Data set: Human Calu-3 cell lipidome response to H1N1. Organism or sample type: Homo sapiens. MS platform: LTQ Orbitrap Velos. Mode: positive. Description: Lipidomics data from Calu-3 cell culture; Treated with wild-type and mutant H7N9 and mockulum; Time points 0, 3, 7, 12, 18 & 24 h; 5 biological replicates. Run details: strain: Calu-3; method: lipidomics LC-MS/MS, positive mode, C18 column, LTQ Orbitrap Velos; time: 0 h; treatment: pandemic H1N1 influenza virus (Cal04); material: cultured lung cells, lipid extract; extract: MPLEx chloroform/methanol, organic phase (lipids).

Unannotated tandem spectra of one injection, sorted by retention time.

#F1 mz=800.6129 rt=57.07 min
184.0872 100
757.7186 66
790.5623 39
507.3749 20
503.1371 17
740.7195 14
489.3064 13
414.2665 11
536.4530 10
677.3608 7

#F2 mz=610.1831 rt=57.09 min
355.0702 100
221.0844 22
299.0618 16
285.0099 16
281.0512 12
149.0449 11
415.0371 11
239.0951 11
400.9848 9
418.9953 5

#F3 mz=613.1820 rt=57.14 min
358.0680 100
357.0678 96
356.0706 84
149.0448 47
285.0095 44
287.0068 44
221.0842 43
355.0701 40
286.0101 39
222.0846 30

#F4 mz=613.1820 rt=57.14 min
358.0758 100
357.0785 88
356.0852 78
355.0792 36
580.1771 14
596.1174 8
374.1118 6
373.1715 6
283.0371 6
282.0520 5

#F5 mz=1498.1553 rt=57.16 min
749.5961 100
748.6812 75
747.7531 47
1139.0961 30
764.5505 25
750.4889 24
1241.9061 16
751.8527 16
655.5273 14
763.8357 14

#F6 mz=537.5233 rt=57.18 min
281.1995 100
225.2829 45
263.2518 41
297.2805 32
169.1476 23
155.1950 18
183.0532 12
125.1262 9
127.1586 7
281.8271 6

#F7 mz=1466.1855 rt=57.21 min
746.6505 100
720.6613 84
734.6666 15
760.6964 13
929.8027 10
903.6733 9
747.6780 7
719.8199 6
745.9202 6
1407.1843 5

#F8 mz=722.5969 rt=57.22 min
184.0730 100
185.0767 26
186.0774 10
722.5955 3
124.9996 1

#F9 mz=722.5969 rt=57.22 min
184.0510 100
185.1500 49
185.9510 12
625.4285 8
602.4872 7
705.7723 6
706.6576 5
522.3452 5
653.3978 4
599.6114 4

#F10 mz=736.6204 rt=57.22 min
184.0729 100
185.0765 26
295.3183 13
294.3155 10
186.0771 9
146.9818 8
296.3221 6
124.9999 3
97.1007 2
485.1536 2

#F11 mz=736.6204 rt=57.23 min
612.6740 100
590.6833 74
736.6102 57
295.3354 25
589.7106 16
611.6866 9
184.1403 9
528.4972 6
676.7186 5
297.8646 4

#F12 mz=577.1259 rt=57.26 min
558.7249 100
355.1410 66
220.9880 61
415.2194 49
502.6101 33
265.3047 32
266.3302 29
280.9973 27
489.2068 25
247.3018 21

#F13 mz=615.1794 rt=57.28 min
358.0676 100
357.0678 69
359.0648 60
287.0062 38
360.0660 34
223.0805 26
356.0690 26
288.0067 26
149.0447 24
221.0840 23

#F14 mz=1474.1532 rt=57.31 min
746.8207 100
703.9005 24
613.8311 22
721.5919 21
772.6749 16
615.8860 16
996.1089 15
771.9510 15
631.7245 15
605.5233 13

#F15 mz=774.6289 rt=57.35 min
184.0096 100
185.0433 28
731.5538 17
186.0383 8
633.5698 4
414.2652 2
481.2917 2
651.6296 2

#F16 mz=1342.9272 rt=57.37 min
1324.8265 100
907.8695 49
1148.9264 38
1178.7965 33
1142.9725 31
727.4446 26
1268.2130 23
292.3193 20
1180.8448 18
657.5459 11

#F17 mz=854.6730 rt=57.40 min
795.6954 100
490.4950 61
184.0070 40
714.0116 23
758.1283 19
671.5293 19
827.8124 15
732.0507 12
554.3567 11
837.7363 11

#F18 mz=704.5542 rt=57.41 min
184.0730 100
340.2924 27
341.2955 19
339.2891 15
185.0768 8
563.5379 6
365.2652 5
97.1012 3
364.2605 2
125.0001 2

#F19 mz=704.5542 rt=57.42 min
655.3909 100
623.1659 74
609.2872 59
677.8243 35
400.7086 33
449.4129 32
682.8604 31
473.1185 30
676.4163 26
627.9235 25

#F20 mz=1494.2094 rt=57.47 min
747.6771 100
746.6967 84
748.6666 23
761.7030 16
760.7029 13
930.7692 10
773.7195 9
929.7255 7
772.6956 7
721.7762 7

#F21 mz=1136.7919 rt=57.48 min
1118.9630 100
975.7532 44
1076.9888 40
650.5784 35
772.7041 30
962.7010 28
855.1062 26
765.6335 24
746.6979 23
632.9671 23

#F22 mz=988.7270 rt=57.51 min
970.0659 100
426.0685 53
826.7784 44
930.9663 38
825.8047 35
389.9461 34
824.8694 27
695.7100 26
846.4192 23
885.9666 20

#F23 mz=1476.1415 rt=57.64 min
605.6208 100
606.6803 83
746.7554 61
730.7561 52
747.6956 44
729.7528 36
748.5835 34
607.6733 33
772.7039 31
732.7081 27

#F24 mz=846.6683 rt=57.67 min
787.6035 100
705.6329 78
184.0589 38
828.7568 9
663.7017 9
465.4772 6
552.4634 6
464.5695 5
810.7926 4
490.3722 3

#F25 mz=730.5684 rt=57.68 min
184.0730 100
589.5560 24
338.2771 18
340.2930 16
339.2859 15
366.3074 13
341.2957 11
337.2735 11
367.3117 8
365.3038 7

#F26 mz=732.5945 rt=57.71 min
609.7655 100
184.1214 70
292.2198 39
634.6949 34
587.6715 24
464.3081 24
331.2101 21
709.2825 18
714.7848 12
718.2296 12

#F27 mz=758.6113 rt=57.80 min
184.0423 100
635.4951 12
504.5151 5
700.0929 4
494.4175 3
613.5853 3
445.3998 3
564.5458 2
207.0683 1
357.2533 1

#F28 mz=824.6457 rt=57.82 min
184.0479 100
185.0889 29
765.5138 13
186.0217 9
641.5643 6
683.4116 3
537.6837 3
815.8646 3
639.6458 2
638.4902 2

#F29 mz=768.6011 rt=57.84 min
709.5369 100
725.6106 34
627.6832 11
184.2209 8
710.1621 5
645.6010 4
484.3152 3
164.0312 3
563.5084 3
502.3605 2

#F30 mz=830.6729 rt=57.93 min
830.6786 100
489.2348 17
492.3870 13
812.9042 11
491.3179 11
772.5510 11
490.2494 11
546.4744 10
184.0858 9
771.4857 7

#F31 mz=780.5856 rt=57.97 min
721.5868 100
639.7838 9
597.6816 7
388.3671 7
600.6432 6
389.3754 5
394.1954 5
725.6732 4
682.7974 4
575.6373 3

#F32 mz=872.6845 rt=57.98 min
464.4877 100
491.2104 61
854.9352 36
813.7302 35
590.3469 29
731.8141 25
540.1433 25
484.2924 25
465.3806 24
786.2518 22

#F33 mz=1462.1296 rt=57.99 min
605.6561 100
606.6263 91
747.6954 73
746.8220 57
716.6085 47
718.6863 42
772.5969 38
717.6111 35
719.6583 27
982.9723 27

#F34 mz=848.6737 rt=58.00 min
184.0992 100
789.5834 31
536.4154 17
665.5175 10
830.6772 6
830.0442 6
564.9312 5
805.7056 5
781.4413 4
804.6205 4

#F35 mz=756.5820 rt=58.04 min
697.4949 100
659.7656 45
737.6138 37
472.3459 31
615.6141 29
633.7918 29
474.5229 27
492.2530 22
504.4958 22
184.1250 17

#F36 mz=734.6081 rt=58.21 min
184.0476 100
611.6437 6
610.6651 5
589.7495 4
185.0710 3
636.9081 2
551.2053 2
479.5468 1
434.7562 1
614.7991 1

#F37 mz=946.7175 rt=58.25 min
928.8302 100
661.1558 13
664.5310 12
823.6143 12
604.7323 11
622.7528 10
770.6271 8
903.6936 8
918.2841 7
385.2029 6

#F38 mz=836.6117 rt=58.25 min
146.9817 100
653.5468 79
631.5656 42
184.0730 41
777.5399 19
836.6121 7
467.2529 5
265.2525 3
293.2834 2
95.0856 2

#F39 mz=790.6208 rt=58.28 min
184.0317 100
185.0085 28
186.0497 10
605.6492 4
747.5933 2
731.6432 1

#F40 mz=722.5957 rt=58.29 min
184.0730 100
185.0767 24
186.0774 11
124.9997 2

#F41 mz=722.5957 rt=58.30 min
722.6008 100
183.9891 92
581.0784 25
401.3592 22
465.2823 14
711.0966 13
660.4496 11
705.0586 10
239.2083 10
679.6621 9

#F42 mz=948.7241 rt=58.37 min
930.8218 100
889.6620 79
918.1787 46
490.4091 43
624.6893 40
888.8213 36
799.6248 31
563.7466 31
930.0867 29
905.4822 28

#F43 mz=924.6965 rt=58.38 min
631.7355 100
906.9030 82
823.5824 80
660.8911 77
820.9426 76
864.8307 73
869.7150 66
612.5054 56
686.8429 54
562.7050 53

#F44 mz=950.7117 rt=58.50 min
827.6206 100
890.8483 61
768.6764 56
891.8765 36
873.8326 35
931.9440 35
641.7910 30
677.7800 24
668.5762 23
932.9990 23

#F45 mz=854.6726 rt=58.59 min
795.5516 100
184.0594 29
590.3981 21
756.4438 19
796.4489 18
837.6830 16
514.3527 14
515.3865 14
486.4400 12
658.5151 12

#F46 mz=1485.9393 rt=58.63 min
768.7639 100
1386.1576 71
722.7200 51
957.3523 49
766.6752 49
1468.2344 37
1455.8264 35
736.9420 33
668.9767 32
591.6953 32

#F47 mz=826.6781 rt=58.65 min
767.5759 100
183.9979 12
684.3949 9
685.1407 6
672.7502 6
783.4767 5
808.8488 5
638.1262 4
247.1096 4
766.5566 4

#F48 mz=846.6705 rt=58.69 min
787.5906 100
184.0639 33
464.4012 22
723.6365 20
661.7983 17
803.6183 17
837.1136 13
705.6219 11
462.3692 10
786.7488 8

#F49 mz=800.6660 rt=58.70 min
184.0600 100
800.6725 51
757.4869 25
659.2875 18
782.0406 17
658.3276 16
564.7344 11
752.8977 9
185.0291 8
766.1376 8

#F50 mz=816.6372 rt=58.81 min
183.9973 100
185.1248 27
757.6104 12
816.6427 8
186.0318 8
631.7006 3
675.6727 3
550.4576 3
718.7108 3
773.5872 2

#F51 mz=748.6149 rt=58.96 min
183.9623 100
184.9714 26
607.6158 15
185.9953 10
563.6416 3
364.2975 3
605.8768 2
667.0782 1
606.7175 1

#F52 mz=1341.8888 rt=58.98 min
1324.1003 100
1322.8722 14
1109.4624 12
1120.5415 11
975.8773 8
526.5724 8
1179.0820 8
854.9205 7
1295.5970 7
684.7672 6

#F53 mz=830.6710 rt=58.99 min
446.4541 100
184.0408 91
812.5990 86
708.1926 71
606.3275 62
771.5100 60
491.4680 36
787.6908 28
735.6350 27
414.2041 26

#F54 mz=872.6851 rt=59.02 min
813.7363 100
464.4384 74
812.7733 38
490.4618 37
689.7819 32
184.0518 26
563.5853 19
687.6715 19
465.3517 19
731.6263 18

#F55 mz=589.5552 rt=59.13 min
571.7671 100
279.2325 57
562.2964 36
307.3126 34
572.7199 32
289.3138 22
470.6531 20
544.3878 14
287.3608 14
551.3817 14

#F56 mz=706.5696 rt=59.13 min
184.0732 100
314.2773 15
313.2736 11
315.2802 8
124.9999 4
295.3191 3
294.3153 2
393.2953 2
95.0857 2
185.0771 2

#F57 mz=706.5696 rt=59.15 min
663.5636 100
561.7260 66
183.9368 58
583.4583 52
646.4056 48
694.5875 44
702.4310 35
692.9941 33
680.8417 32
185.0925 29

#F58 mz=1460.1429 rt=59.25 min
730.6825 100
392.3450 14
705.2515 12
367.3761 11
589.4030 10
681.7969 10
364.1312 9
1114.4514 8
1208.2622 7
981.5032 6

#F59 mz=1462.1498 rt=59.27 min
731.6490 100
730.6266 65
732.6199 59
392.3115 34
393.2717 20
981.9139 19
364.2839 17
983.0017 17
590.5283 16
589.6605 14

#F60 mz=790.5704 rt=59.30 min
184.0019 100
605.6501 95
185.0951 30
186.0721 10
747.6757 6
692.5557 6
731.6584 4
772.7607 4
385.2571 2
525.2510 2

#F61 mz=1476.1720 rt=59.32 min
605.5967 100
746.7053 83
730.6614 35
745.8371 12
604.7830 9
996.8722 8
392.3562 8
968.8728 7
339.2772 6
731.7231 5

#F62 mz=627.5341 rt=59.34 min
627.5425 100
311.1754 73
609.5573 51
385.2089 34
341.3399 31
293.2155 21
387.2484 16
269.2434 11
227.2047 4
283.1725 4

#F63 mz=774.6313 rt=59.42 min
184.0055 100
774.6267 76
185.0886 18
186.0076 7
731.6411 4
756.8535 2
462.2938 1
633.7019 1

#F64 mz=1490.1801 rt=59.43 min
746.6443 100
744.7338 70
760.6672 49
619.6075 39
718.6440 20
772.7986 18
730.6664 15
720.6779 15
758.8122 13
770.7667 11

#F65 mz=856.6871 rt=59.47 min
183.9397 100
839.8981 56
838.9641 35
774.7197 30
669.3701 29
769.7449 29
842.6458 24
797.8368 23
796.5712 22
245.9582 21

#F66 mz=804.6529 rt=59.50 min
761.6282 100
184.1170 66
680.5948 37
420.3897 30
681.7108 28
786.7666 24
706.7430 18
745.4547 17
385.3037 13
551.3544 13

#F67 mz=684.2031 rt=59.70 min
359.0280 100
341.0175 62
355.0698 56
221.0841 38
149.0447 34
225.0425 30
429.0882 26
285.0093 23
239.0947 19
299.0613 17

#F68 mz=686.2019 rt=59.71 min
361.0262 100
359.0283 97
343.0158 65
149.0448 64
221.0842 63
357.0677 59
341.0175 58
360.0286 56
355.0700 53
225.0428 47

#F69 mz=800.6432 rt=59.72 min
184.0337 100
185.0831 17
511.5637 9
782.8672 9
741.4485 8
659.9775 7
757.6288 7
186.0816 6
488.3946 4
740.5962 4

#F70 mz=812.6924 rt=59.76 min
183.9997 100
753.6354 87
725.6293 31
605.6240 27
714.6957 24
627.6152 23
207.9033 20
752.5159 13
671.6898 12
629.6821 7

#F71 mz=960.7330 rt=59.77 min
942.7727 100
618.7531 36
960.7275 31
943.7975 24
901.7592 9
837.4631 9
636.5959 8
309.3040 5
617.9567 5
819.6946 4

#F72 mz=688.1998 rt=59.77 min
361.0259 100
343.0153 59
357.0676 55
149.0448 52
362.0261 45
363.0240 42
221.0843 38
223.0803 32
225.0431 30
360.0290 30

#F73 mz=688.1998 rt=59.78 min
433.2285 100
432.4406 89
431.2445 86
434.1198 63
344.4153 58
651.6536 51
430.0175 41
568.5808 40
343.0288 36
359.2318 35

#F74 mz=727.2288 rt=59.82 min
683.6548 100
375.3527 36
490.9887 32
563.4004 30
667.4960 29
708.8181 28
460.2672 27
628.6237 23
415.1830 22
445.2639 20

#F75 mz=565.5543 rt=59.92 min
309.3541 100
281.1175 65
476.4712 60
509.2982 53
505.3253 44
475.1698 42
521.3823 40
477.1178 32
547.6074 25
443.2358 25

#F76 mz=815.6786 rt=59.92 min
184.0730 100
185.0766 24
186.0774 12
124.9999 3

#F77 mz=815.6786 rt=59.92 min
184.0101 100
185.0951 23
631.6517 18
186.0054 12
798.6432 9
757.4219 7
758.7020 6
718.7111 4
773.7467 3
421.3268 3

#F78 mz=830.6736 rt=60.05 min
183.9972 100
689.5806 73
185.1470 23
771.6600 18
813.4648 17
580.3247 12
653.6601 12
786.6196 12
452.2832 10
647.5095 10

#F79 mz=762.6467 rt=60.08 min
184.0219 100
616.5709 25
753.6749 18
184.9563 14
294.2986 9
719.7997 9
323.2688 8
642.8579 7
322.3691 6
664.5253 5

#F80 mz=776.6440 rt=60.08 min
184.0731 100
185.0767 23
186.0774 10
652.5999 7
124.9997 3
146.9816 1
104.1070 1

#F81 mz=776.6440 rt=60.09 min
652.6683 100
184.0442 90
185.0105 29
186.0229 13
733.6156 2
392.4487 2
591.7389 2
187.1060 1
507.5543 1
653.7341 1

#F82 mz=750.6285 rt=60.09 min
184.0016 100
185.0194 21
626.8159 8
186.0773 6
707.4216 5
511.4266 2
604.7449 1
603.6895 1

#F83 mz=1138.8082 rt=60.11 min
1120.8408 100
1121.6510 17
1129.7190 13
651.7225 12
870.2435 11
1108.9084 11
702.4819 11
534.2224 11
1112.1152 10
812.9591 9

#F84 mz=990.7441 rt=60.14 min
972.5598 100
931.7499 68
934.7043 48
426.0640 44
973.4110 34
932.6351 26
773.7983 25
875.8018 25
656.7639 24
714.6593 23

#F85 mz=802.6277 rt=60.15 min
184.1009 100
759.7185 15
767.2474 12
708.2417 9
760.4409 8
704.3958 5
463.4216 4
560.7986 4
678.5669 3
783.9115 3

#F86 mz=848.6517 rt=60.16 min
184.1084 100
789.7085 31
538.4955 10
665.6738 10
492.4670 6
658.8004 5
664.4745 5
509.5586 5
820.5686 5
519.2886 5

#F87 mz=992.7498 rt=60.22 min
933.6908 100
809.6155 29
974.6564 20
427.7514 15
390.0184 15
388.9860 14
668.8094 13
935.4698 12
388.0634 12
649.7828 9

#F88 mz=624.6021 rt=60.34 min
455.2979 100
252.1861 87
606.5154 86
493.4385 75
454.4456 71
564.3531 62
561.4037 58
283.3551 57
526.7119 53
607.1182 49

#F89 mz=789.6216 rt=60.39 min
183.9958 100
525.3975 44
464.3868 41
606.5817 31
504.4030 19
505.2289 16
758.3351 10
185.1710 7

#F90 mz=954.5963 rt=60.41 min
630.6433 100
612.7250 61
936.2161 53
264.3244 29
614.7415 26
781.9584 19
937.4337 18
600.6951 18
893.7458 18
910.1249 16

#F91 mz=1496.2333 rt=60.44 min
748.6464 100
749.6159 20
762.7871 19
747.6833 16
746.6396 12
931.7429 10
775.7018 6
720.6630 5
774.7495 4
750.6813 4

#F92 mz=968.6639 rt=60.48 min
644.8029 100
950.1971 67
626.6758 46
951.2114 42
943.6305 27
593.8132 26
807.0160 24
909.8392 24
927.7241 24
907.9136 22

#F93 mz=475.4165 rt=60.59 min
269.1844 100
383.1639 93
332.2913 88
401.3252 68
313.3452 64
245.1601 60
439.2581 55
442.9512 46
195.0026 43
192.9554 24

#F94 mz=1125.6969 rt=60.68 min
1011.6589 100
955.6017 83
899.5740 41
1067.7238 27
843.6080 15
450.2447 8
1107.8397 8
394.1188 7
869.6360 6
957.1995 5

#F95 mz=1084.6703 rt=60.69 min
747.5956 100
1067.7679 82
521.6265 81
500.2290 43
557.0505 35
816.0863 34
557.7881 27
388.0930 23
918.3510 21
478.3509 21

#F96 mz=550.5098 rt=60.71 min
184.0730 100
107.0491 10
108.0530 6
150.0624 6
149.0593 5
265.2432 3
276.2202 3

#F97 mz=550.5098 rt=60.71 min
495.3246 100
533.4214 8
297.9654 7
494.0901 7
184.1082 6
458.3011 6
521.8644 4
294.7089 4
534.7170 3

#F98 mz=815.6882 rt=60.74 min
184.0229 100
797.7134 22
185.0005 20
186.0811 6
756.5879 5
717.6294 2
785.8082 2
737.7672 1
755.7968 1
630.9720 1

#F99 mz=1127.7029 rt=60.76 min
957.7115 100
1013.7640 90
1013.0422 77
1127.7014 67
1067.6719 58
1069.7902 40
956.7562 31
1109.6801 18
1110.3765 17
900.5385 16

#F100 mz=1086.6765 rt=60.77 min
1069.7863 100
1069.0394 32
498.2585 31
1068.3622 29
1013.8068 19
386.1319 15
448.1495 13
836.7015 12
834.7773 11
1027.0435 11

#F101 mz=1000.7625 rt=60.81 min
982.6062 100
656.8854 68
676.8063 53
983.4462 46
838.5808 44
657.8126 44
551.5935 34
940.6946 29
794.5431 26
956.0616 25

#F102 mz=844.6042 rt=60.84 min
788.3582 100
785.6991 43
732.3839 16
787.3497 11
789.0989 10
746.7365 9
506.3499 7
731.3933 7
814.7533 4
661.7037 4

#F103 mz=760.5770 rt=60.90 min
184.0692 100
504.3094 4
637.6666 3
615.7856 3
741.8403 2
658.6906 2
744.0516 2
505.2241 2
496.5471 1
434.8089 1

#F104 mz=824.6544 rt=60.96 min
184.0036 100
765.5786 21
683.6393 18
781.7131 4
764.6101 3
558.4689 2
641.7539 2
639.6368 1
185.0589 1

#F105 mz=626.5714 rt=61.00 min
404.3624 100
597.7271 82
608.6326 66
610.2861 57
247.2831 51
278.3477 41
526.2332 36
342.1119 33
513.6004 22
503.3352 16

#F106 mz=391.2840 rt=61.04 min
294.3455 100
279.2304 26
299.3387 19
149.1151 17
317.3719 16
373.3148 15
121.1259 8
384.3744 7
205.0493 6
195.1163 6

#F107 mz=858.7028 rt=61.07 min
184.0039 100
799.5654 18
800.6649 18
841.6576 16
675.6342 13
479.4491 12
492.4836 11
771.7417 11
472.5475 9
828.9004 8

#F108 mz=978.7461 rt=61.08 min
960.8860 100
796.6840 52
919.6071 18
918.7494 14
838.7902 12
402.2321 11
635.7667 11
794.7620 11
920.6189 10
855.4230 10

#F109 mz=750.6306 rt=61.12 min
183.9996 100
185.0097 29
186.0192 11
390.2651 2
364.2702 2
626.6251 2
732.6168 1
511.5143 1
512.5349 1

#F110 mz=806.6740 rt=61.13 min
626.6458 100
420.3880 58
644.7560 37
264.1930 34
763.5891 24
788.7026 24
747.5669 22
446.3231 15
492.4574 13
628.8069 13

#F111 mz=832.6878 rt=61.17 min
446.3925 100
832.6798 90
474.4281 61
184.0854 50
814.7126 34
773.6709 34
802.5270 21
472.4840 16
647.6569 14
359.2872 14

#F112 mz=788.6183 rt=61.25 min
184.0437 100
503.0362 38
505.2226 36
198.1877 28
691.3273 23
690.4155 21
504.3875 15
440.3689 13
350.4244 11
429.1926 11

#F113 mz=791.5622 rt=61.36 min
606.6923 100
184.0285 68
693.5997 54
732.5625 38
761.6536 16
748.6180 15
731.6096 13
773.7639 12
762.6243 11
603.5306 9

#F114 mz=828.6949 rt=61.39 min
184.0492 100
785.6017 41
819.5839 32
687.7936 31
705.8549 24
769.7173 21
184.9684 20
790.2637 17
530.5082 15
358.4014 15

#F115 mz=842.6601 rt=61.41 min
183.9904 100
787.3706 42
503.2142 18
788.2234 15
505.2512 12
783.6874 7
824.7307 7
550.4600 6
823.9021 6
731.7480 6

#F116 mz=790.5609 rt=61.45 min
183.9772 100
734.2902 55
294.3180 49
605.5217 30
649.5732 30
666.8804 27
693.0557 19
772.6813 18
760.1725 17
392.4233 14

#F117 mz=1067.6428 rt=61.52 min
843.3935 100
899.4556 95
955.5182 89
787.3251 28
390.0320 9
630.5989 7
1011.5886 7
538.1694 7
870.4213 6
355.8510 5

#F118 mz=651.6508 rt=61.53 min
633.7462 100
593.6799 24
621.7410 18
341.2716 6
621.0752 5
631.7813 4
643.1983 4
632.7610 4
594.3748 3
591.8580 3
